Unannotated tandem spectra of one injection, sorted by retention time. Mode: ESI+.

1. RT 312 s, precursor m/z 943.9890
170.9795 10
247.9377 12
257.0992 11
263.0010 7
291.3654 7
318.0184 6
334.9453 9
336.3578 10
348.0706 12
385.4140 8
391.9224 7
470.9715 9
473.6913 6
508.7603 9
524.8837 7
548.8503 9
553.0263 6
581.7584 6
595.1237 11
610.6555 7
621.7169 6
636.4447 12
643.3000 10
681.9808 8
713.2029 6
746.9565 9
752.9106 9
766.6030 7
799.1742 8
801.9331 7
816.7352 8
867.8900 7
898.9435 6
904.3573 6
925.3899 7
943.9880 100

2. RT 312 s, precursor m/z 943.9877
87.9785 11
154.9348 9
235.0074 9
235.0998 8
243.1324 6
249.9017 6
290.9671 11
319.0391 6
327.9436 6
353.3951 7
372.1586 6
419.9898 6
451.7803 6
454.5128 11
540.3360 6
616.6824 6
632.5784 7
632.6926 8
658.8167 6
673.9566 6
689.1688 6
689.7833 6
710.4797 6
757.6805 5
764.3876 8
768.8456 6
793.4088 9
793.7137 6
815.8120 6
830.0704 6
835.0349 6
846.1516 9
883.1277 7
901.0249 6
917.3359 7
943.9846 100

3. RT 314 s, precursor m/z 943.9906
140.0786 8
219.1405 10
221.0816 12
238.8887 11
271.9272 8
279.1640 12
321.1642 7
323.9673 11
328.9265 10
329.1656 13
330.8384 9
336.0465 8
378.8416 8
386.8485 8
398.9238 8
424.8113 11
426.9210 7
429.2201 10
495.5758 12
535.0753 8
605.3127 8
677.6519 12
679.6490 16
687.7348 14
704.5009 11
712.9309 8
732.3045 8
755.4733 11
764.9622 11
784.3502 8
790.3046 12
796.0203 8
807.2718 9
901.9962 9
941.3972 10
943.9879 100

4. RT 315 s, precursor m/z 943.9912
136.9040 7
172.9889 9
173.0776 5
183.0360 6
288.8818 8
291.8763 10
308.8554 7
382.9537 6
393.9227 5
401.8228 7
413.9704 9
416.9221 6
438.0544 7
449.2132 6
458.9508 8
494.7906 6
497.4194 8
504.7444 6
519.1152 6
524.2157 5
535.9416 4
554.3511 6
598.9446 4
609.6940 5
624.6730 6
640.8476 4
648.6009 7
651.0448 5
688.7742 4
698.0380 5
754.9736 8
793.0392 4
900.7523 5
911.0129 6
922.0217 8
943.9927 100

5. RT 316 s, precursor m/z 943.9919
169.0273 11
211.1429 7
228.9525 9
303.1229 13
325.1815 12
325.8622 15
328.7295 9
341.1551 8
350.7825 12
375.8819 8
385.0230 8
428.2287 11
430.3751 14
430.8495 8
454.0768 10
466.0474 13
508.6075 8
519.2771 10
523.2303 9
546.6602 16
550.5001 13
580.2314 9
592.6923 8
596.1033 9
626.5861 11
645.9807 8
670.7885 9
685.8948 13
720.9735 9
779.1284 9
836.8240 9
854.9160 8
865.9157 9
887.5001 12
899.6506 10
943.9844 100

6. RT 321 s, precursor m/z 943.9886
132.9317 7
193.0806 7
283.2683 6
289.8900 11
299.1594 8
313.0994 9
322.0693 6
327.1730 9
338.8645 6
361.0307 8
373.9741 12
376.0678 6
473.1592 5
591.2007 7
616.8369 7
708.1384 6
720.1492 5
749.1221 6
756.8587 7
758.0809 6
759.7244 8
762.6840 12
766.7175 6
769.9540 7
782.9574 6
795.1767 6
808.0607 6
821.9737 7
834.9140 7
864.6647 8
882.6199 7
897.5608 6
906.3935 6
936.7290 9
937.1365 18
943.9886 100

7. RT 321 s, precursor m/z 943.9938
80.9452 5
180.0546 4
263.1424 4
275.1183 4
283.2653 10
285.2729 4
292.9852 5
296.9016 4
304.9775 5
325.2051 5
335.0254 7
340.3255 10
357.0112 8
358.2711 7
366.3544 5
400.0147 5
420.8889 8
455.8112 7
521.0847 4
590.8555 4
640.1870 5
664.0010 5
706.5542 7
711.8204 6
722.6829 4
745.8466 5
751.9899 4
783.0068 5
795.4816 6
817.4462 8
827.0295 5
829.2222 7
869.3693 5
900.9772 5
931.9092 7
943.9955 100

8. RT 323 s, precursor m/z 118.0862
76.9322 4
118.0857 100

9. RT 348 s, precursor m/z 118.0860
98.0189 13
118.0853 100

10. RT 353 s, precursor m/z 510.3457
85.1017 2
97.0663 1
102.0842 1
164.1283 2
244.0841 4
245.0893 1
280.1013 1
311.2953 100
312.2972 18
313.3011 4
430.3989 3
431.3969 1
510.3468 48

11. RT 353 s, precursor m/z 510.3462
81.0665 1
164.1298 2
244.0812 2
274.0340 1
311.2947 100
312.2979 15
313.2782 2
397.9471 1
430.3914 6
431.3984 1
432.4004 1
482.8223 1
510.3446 47

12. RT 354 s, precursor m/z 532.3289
96.0424 6
102.0927 10
139.1041 4
176.1120 5
221.0794 4
222.0291 4
235.0255 6
236.8290 6
246.9379 5
246.9647 6
248.9408 5
262.8382 6
289.0743 5
292.0112 4
303.1136 5
311.2942 52
312.2967 9
312.7645 4
321.0435 6
345.0461 4
346.0521 4
350.7760 8
381.3885 4
404.8413 4
407.1950 6
410.3489 4
410.4766 4
412.3885 5
415.4483 4
454.9319 6
455.8953 4
474.8586 4
475.1367 5
491.6670 4
508.0119 7
532.3306 100

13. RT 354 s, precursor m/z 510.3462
83.0808 5
85.1029 5
95.0860 5
109.1023 6
153.0390 6
155.0286 6
164.1312 7
174.9000 9
182.0516 10
186.9872 8
192.8878 5
193.9088 4
213.0654 4
215.9906 6
244.0969 5
262.9050 5
266.9473 5
282.1075 7
287.0250 7
311.2668 6
311.2971 100
312.3037 15
313.3014 12
326.9618 6
337.2023 5
364.9064 5
369.1258 5
374.4408 8
416.2313 5
422.4068 13
430.3847 13
454.2595 8
464.0746 6
475.0527 6
495.7476 8
510.3447 68

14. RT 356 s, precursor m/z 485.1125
171.0029 7
180.0159 5
183.1505 7
220.0112 7
226.0383 7
237.0770 4
247.8235 6
263.1236 7
265.0107 6
275.1376 5
282.9622 8
298.8133 5
299.0583 5
318.8560 7
329.8137 4
339.7876 5
340.9365 8
353.0613 7
370.7574 8
389.8407 3
393.9207 6
394.9226 5
401.7773 4
411.8524 3
415.0371 6
433.8654 6
470.0746 4
476.5373 5
481.1750 5
483.3479 3
483.4856 5
485.1151 100

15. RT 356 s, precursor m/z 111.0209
86.9404 11
87.0023 12
88.0040 100
88.0246 14
89.0037 11
96.0096 40
97.0112 84
98.0044 33
100.0144 12
100.9474 7
106.0164 26
107.0153 13
109.0282 18

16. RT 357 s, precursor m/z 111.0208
78.9988 10
82.9963 6
87.0042 13
88.0054 26
89.0030 18
96.0091 15
97.0097 100
98.0100 13
99.9339 6
99.9975 6
100.0833 2
106.0164 19
107.0144 8
108.9568 7
109.0007 4

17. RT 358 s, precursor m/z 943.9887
123.0447 8
147.0783 12
165.0175 7
168.0310 11
183.1146 7
202.1088 8
220.0908 10
228.0372 9
229.0267 9
233.0874 10
243.9467 9
322.0567 12
330.9620 8
377.1707 9
379.1613 7
383.0966 11
394.7685 17
435.1172 8
436.1258 10
446.0874 7
465.8985 7
478.3326 12
535.1194 10
600.7578 8
684.2116 10
711.4067 7
728.7715 8
743.4212 8
748.4699 8
779.1578 7
807.0029 10
830.1132 7
849.2675 7
860.2070 10
893.0188 8
943.9992 100

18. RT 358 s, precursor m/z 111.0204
78.9998 17
79.9971 21
87.0038 25
88.0047 51
93.0021 11
97.0103 100
98.0125 12
100.0147 32
101.9472 6
106.0134 51
107.0121 10

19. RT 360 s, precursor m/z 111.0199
78.9951 20
79.9976 11
83.9977 12
84.9945 14
87.0049 79
88.0058 100
89.0010 64
92.9476 6
96.0084 13
96.0686 14
97.0092 84
98.0048 13
99.0133 23
100.0128 10
106.0163 37
107.0116 29
109.0163 21

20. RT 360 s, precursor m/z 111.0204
77.9988 13
83.0467 8
83.9963 9
87.0060 53
88.0042 50
89.0019 30
96.0081 11
97.0092 100
97.0315 13
98.0086 22
99.0047 9
100.0131 29
101.0092 13
104.9501 9
106.0139 4
107.0112 12
109.0214 8

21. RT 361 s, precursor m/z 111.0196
82.9980 9
87.0067 21
88.0038 58
89.0002 9
97.0108 100
98.0048 28
98.0197 16
100.0128 18
106.0137 49
107.0097 22
109.0182 11

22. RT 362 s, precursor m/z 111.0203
79.0032 20
87.0046 14
88.0036 73
97.0094 100
98.0080 22
98.9467 9
100.0105 9
103.9423 5
106.0154 50
106.9947 13
109.0162 12
111.0202 11

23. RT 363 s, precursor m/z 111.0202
78.9997 40
85.0253 8
87.0043 40
87.0955 10
88.0046 100
89.0027 49
97.0095 64
97.9650 11
98.0077 32
98.9915 9
99.0106 19
100.0141 6
102.9551 9
103.9091 10
105.9281 9
106.0138 28
109.0130 11

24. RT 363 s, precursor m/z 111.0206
77.9983 21
79.0004 13
82.0178 10
87.0056 17
88.0049 70
88.0289 11
89.0007 9
97.0101 100
97.0300 19
98.0100 44
99.0134 34
106.0145 39
107.0077 5
107.9589 10
109.0178 13
111.0200 14

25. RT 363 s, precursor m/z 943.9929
238.9059 5
267.1088 8
296.8402 6
305.1388 11
321.9215 5
322.8625 7
347.8947 6
385.2884 8
395.6557 6
405.4335 10
420.8513 5
429.8747 5
437.8135 4
439.0661 7
445.8067 6
480.8351 5
510.7365 7
523.8668 6
530.7638 8
545.0623 5
614.7589 4
649.8727 8
678.9851 8
703.8151 5
713.4504 8
735.0186 5
747.9368 7
750.3354 5
755.8204 7
789.5792 6
790.8575 5
821.0107 4
821.9716 5
839.4523 5
922.0122 5
943.9872 100

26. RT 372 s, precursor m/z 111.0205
78.0016 5
83.9954 5
84.9919 5
87.0040 15
88.0040 81
89.0041 4
93.0009 4
96.0085 9
97.0099 100
97.9511 5
98.0076 5
99.9412 3
100.0126 10
106.0153 19
107.0132 5
109.0179 8

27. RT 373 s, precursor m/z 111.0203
79.0009 21
79.9960 14
83.9953 6
87.0061 23
88.0044 90
89.0012 42
96.0105 10
97.0085 100
97.0507 7
97.0795 7
97.9057 5
98.0088 8
100.0141 19
101.0118 7
106.0141 68

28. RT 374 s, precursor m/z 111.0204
77.9978 6
79.0002 23
83.0864 7
83.9961 4
87.0049 5
88.0042 76
88.0243 4
88.9866 5
89.0015 7
96.0094 6
97.0086 100
98.0061 37
100.0134 13
106.0136 37
107.0121 17
107.1296 4

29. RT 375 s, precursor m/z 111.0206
78.0007 3
78.9991 12
79.0202 3
79.9962 4
82.0631 3
87.0038 12
88.0041 60
89.0032 16
91.9863 2
96.0095 9
97.0101 100
98.0069 7
98.9855 3
99.0142 4
100.0156 7
106.0146 34
109.0198 13
111.0212 9

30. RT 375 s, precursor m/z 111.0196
78.9993 22
79.0197 8
79.9936 6
83.9956 10
87.0027 17
88.0052 100
89.0034 19
89.9995 6
96.0091 17
97.0113 78
98.0042 28
98.0226 10
99.0113 9
100.0123 7
106.0153 45
107.0137 13
109.0190 17

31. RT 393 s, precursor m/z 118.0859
76.9305 13
94.9390 6
97.9935 9
118.0882 100

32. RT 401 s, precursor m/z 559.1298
76.0511 2
80.9506 2
82.9465 2
167.0539 1
184.8875 2
194.9466 2
202.8986 2
224.0506 1
227.0037 1
232.1428 2
238.9341 1
242.9531 1
243.0536 2
263.1616 2
281.0066 1
283.0568 1
287.0106 1
290.9175 1
301.0714 2
316.7590 2
330.0767 1
342.7633 1
365.4364 2
372.0969 1
374.0034 2
374.0950 2
380.8150 2
405.8701 1
422.0455 1
436.1801 3
466.6563 1
468.4622 2
497.7900 1
519.0585 2
550.2840 1
559.1315 100

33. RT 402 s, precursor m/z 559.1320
80.9474 5
115.9642 4
191.0609 4
202.8939 7
217.0902 6
225.0573 9
226.8848 3
237.9200 4
256.9573 5
267.9503 4
274.8456 3
284.8090 3
299.0647 5
303.1160 6
315.1787 4
331.2202 4
341.8039 5
357.0703 3
359.0153 4
368.7989 3
375.0833 4
384.7206 5
413.2603 3
418.7863 4
431.0789 3
438.0714 3
445.0937 4
516.1037 4
535.4891 5
543.1957 3
555.6698 3
556.2310 3
556.3701 3
556.7829 3
557.1974 5
559.1321 100

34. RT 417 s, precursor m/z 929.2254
147.0601 4
149.0372 5
178.9641 4
184.0811 4
186.9428 5
223.0633 6
225.0608 11
254.9565 4
265.0271 4
266.0182 4
266.9386 5
283.0359 4
286.0117 6
299.0637 9
299.9992 4
355.0766 13
356.0637 8
357.0704 9
371.1003 15
373.1001 11
374.1111 6
429.0856 6
432.0505 4
445.1388 8
446.1274 8
520.7690 5
671.0135 4
690.8622 4
694.6949 4
735.5373 8
849.8332 4
882.8626 4
925.0081 4
925.3356 7
927.1677 4
929.2259 100

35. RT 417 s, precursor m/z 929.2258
149.0427 3
167.0547 3
170.9595 3
185.1241 2
216.0016 5
225.0481 4
268.9999 3
285.0097 7
298.0941 2
300.0629 6
336.9784 3
355.0753 14
356.0670 8
357.0660 3
359.0266 2
371.1023 13
372.1053 4
373.0952 6
376.0973 2
419.9932 3
429.0801 4
430.0811 4
445.1055 3
447.1142 3
448.0947 4
449.1583 4
449.7664 3
590.9869 2
593.5190 2
723.0502 2
731.9037 2
866.7411 4
900.8436 3
925.0074 5
925.2621 3
929.2220 100

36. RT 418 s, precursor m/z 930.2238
117.0691 2
151.0094 2
151.0429 2
169.0352 2
183.0587 3
223.0670 4
225.0477 2
228.0251 2
267.9996 2
283.0881 2
285.0103 4
286.0117 3
287.0052 3
293.1040 2
297.0829 3
299.0622 4
300.0484 2
301.0648 3
325.8401 2
355.0654 6
356.0588 5
357.0674 5
371.1039 12
372.1017 5
373.0945 3
445.1271 4
447.1176 4
448.1206 3
470.8690 3
479.8159 2
506.1142 2
507.2767 2
552.0124 2
700.6296 2
915.4274 3
930.2247 100

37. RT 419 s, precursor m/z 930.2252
85.0385 3
92.0470 3
93.0625 3
147.0670 4
149.1041 4
156.9878 3
222.1167 3
223.0695 4
239.0916 3
281.0460 5
285.0103 4
285.9976 3
288.0019 3
297.0809 4
299.0598 8
301.0535 5
355.0728 6
356.0862 4
357.0767 5
358.0626 5
359.0194 3
363.9241 3
371.0923 6
372.1011 7
374.0930 5
387.1942 4
431.0840 7
447.1183 5
456.7181 3
489.7580 3
500.1616 3
537.8075 3
902.5147 3
903.9665 3
926.1451 3
930.2291 100

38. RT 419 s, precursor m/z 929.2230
91.0553 2
149.0561 3
167.0515 3
190.9942 4
215.9982 3
223.0669 3
225.0475 3
229.9202 2
269.9788 3
277.1044 3
281.0511 3
282.0511 4
285.0080 7
285.0458 3
299.0647 6
300.0720 6
341.0024 2
343.0207 6
355.0687 6
356.0764 8
357.0744 6
359.0235 3
360.0342 5
361.0253 4
371.1006 12
372.1006 6
373.0887 7
373.1207 4
429.0872 3
431.0905 4
445.1191 6
446.1257 4
447.1152 4
457.0229 3
925.0161 5
929.2230 100

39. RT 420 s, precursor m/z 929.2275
123.0421 2
190.9937 3
193.0783 2
207.0333 3
225.0477 3
268.0052 4
268.9754 2
282.0517 2
285.0130 5
297.0861 3
298.0829 2
299.0598 8
299.0909 2
300.0608 5
348.8875 2
355.0721 7
357.0681 10
359.0362 4
361.0250 3
371.1000 12
372.1049 13
373.1039 5
429.0896 3
430.0778 3
431.0806 3
445.1262 7
446.1169 4
447.1285 4
455.9626 2
482.1071 3
489.7157 2
521.1401 3
561.9893 2
731.8106 3
915.2809 2
929.2283 100

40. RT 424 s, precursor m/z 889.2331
117.9599 9
147.0660 18
149.0442 29
167.0620 10
221.0819 45
222.0872 13
225.0435 29
226.0352 10
227.0385 11
239.0940 76
240.0945 13
267.0046 21
268.9782 13
281.0499 15
285.0128 35
286.0128 10
295.1033 26
299.0639 54
300.0551 13
301.0599 15
355.0714 100
356.0725 60
357.0662 26
359.0293 51
360.0176 11
361.0309 13
402.9736 10
415.0449 10
418.9950 11
420.0026 10
429.0859 71
430.0871 86
431.0898 57
489.0645 10
490.0412 10
504.1217 11

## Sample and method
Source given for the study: Homo sapiens
Acquired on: maXis
This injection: extract: SPE, 100% methanol elution; material: culture supernatant; strain: Enterococcus faecium ERV165; medium: tryptic soy broth; setting: anaerobic; method: C18 reverse phase, positive ESI, maXis Impact HD
Project: HMP cultures full set
Keywords: bacteria, cultures, gut
Repository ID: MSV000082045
